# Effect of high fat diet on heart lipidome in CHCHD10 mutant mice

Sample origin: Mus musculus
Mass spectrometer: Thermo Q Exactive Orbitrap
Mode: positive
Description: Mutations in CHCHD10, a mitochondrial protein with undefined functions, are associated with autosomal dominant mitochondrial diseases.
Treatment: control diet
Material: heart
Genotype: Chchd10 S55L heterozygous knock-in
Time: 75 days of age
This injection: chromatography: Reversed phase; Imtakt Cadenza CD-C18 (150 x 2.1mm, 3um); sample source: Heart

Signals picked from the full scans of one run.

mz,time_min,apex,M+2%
1072.727,6.30,4.7e6,19
1079.771,6.30,3.6e6,-
488.355,6.30,2.0e6,-
1056.783,6.30,1.5e6,-
1049.737,6.30,1.1e6,-
346.333,6.30,9.3e5,-
619.367,6.30,8.8e5,-
550.350,6.30,6.7e5,-
556.441,6.30,6.6e5,-
613.352,6.30,6.4e5,-
1078.764,6.30,5.4e5,-
684.504,6.30,4.8e5,-
1069.715,6.30,4.1e5,-
1157.705,6.30,3.7e5,-
1043.701,6.32,4.0e6,29
1065.683,6.32,1.5e6,-
527.385,6.32,1.2e6,-
522.322,6.32,9.6e5,-
1008.698,6.32,8.0e5,-
1030.681,6.32,7.6e5,-
760.583,6.32,7.2e5,-
522.302,6.32,6.9e5,-
1088.702,6.32,6.3e5,-
612.323,6.32,6.3e5,-
512.389,6.32,5.2e5,-
1015.742,6.32,5.1e5,-
523.399,6.32,5.1e5,-
1077.762,6.32,4.4e5,-
339.288,6.33,1.1e6,-
786.599,6.33,9.4e5,-
566.348,6.33,8.7e5,-
522.408,6.33,6.3e5,-
482.404,6.33,6.2e5,-
629.315,6.33,5.2e5,-
758.568,6.33,4.4e5,-
544.849,6.33,4.3e5,-
1071.722,6.33,4.2e5,-
505.346,6.33,3.8e5,-
614.380,6.33,3.7e5,-
702.535,6.33,3.3e5,-
286.310,6.35,1.1e6,-
782.567,6.35,3.7e5,-
806.568,6.35,3.1e5,-
1023.636,6.35,2.8e5,-
808.581,6.35,2.8e5,-
612.349,6.35,2.7e5,-
975.639,6.37,1.5e6,-
997.621,6.37,1.5e6,21
1004.664,6.37,1.4e6,19
982.682,6.37,1.4e6,-
598.385,6.37,5.0e5,-
1019.603,6.37,4.8e5,-
949.624,6.37,4.8e5,-
1026.648,6.37,4.6e5,-
463.130,6.37,4.5e5,-
557.444,6.37,2.9e5,-
538.244,6.37,2.7e5,-
907.576,6.39,2.4e6,-
436.281,6.39,1.6e6,-
313.273,6.39,1.2e6,-
929.558,6.39,1.1e6,-
492.248,6.39,1.0e6,-
951.541,6.39,5.6e5,-
971.606,6.39,5.5e5,-
438.378,6.39,3.8e5,-
445.120,6.39,3.0e5,-
560.227,6.39,3.0e5,-
341.304,6.39,2.7e5,-
498.256,6.41,1.5e6,-
414.357,6.41,6.6e5,-
496.399,6.41,3.6e5,-
371.101,6.41,2.6e5,-
512.415,6.43,8.7e5,-
372.289,6.43,5.0e5,-
514.230,6.43,3.1e5,-
392.313,6.45,9.0e5,-
415.388,6.45,4.1e5,-
686.503,6.45,3.2e5,-
782.568,6.45,2.7e5,-
811.602,6.45,2.6e5,-
834.600,6.45,2.6e5,-
940.636,6.47,1.4e6,12
408.287,6.47,6.7e5,-
984.601,6.47,3.7e5,-
602.320,6.47,2.6e5,-
531.315,6.49,1.7e6,-
962.618,6.49,7.0e5,-
666.433,6.49,6.2e5,-
586.347,6.49,5.0e5,-
562.348,6.49,4.6e5,-
478.388,6.49,4.3e5,-
547.290,6.49,3.6e5,-
560.331,6.49,3.5e5,-
354.336,6.49,3.4e5,-
309.326,6.49,2.4e5,-
538.349,6.51,4.9e6,-
995.677,6.51,1.7e6,18
540.366,6.51,1.6e6,8
1030.680,6.51,9.2e5,-
508.327,6.51,7.1e5,-
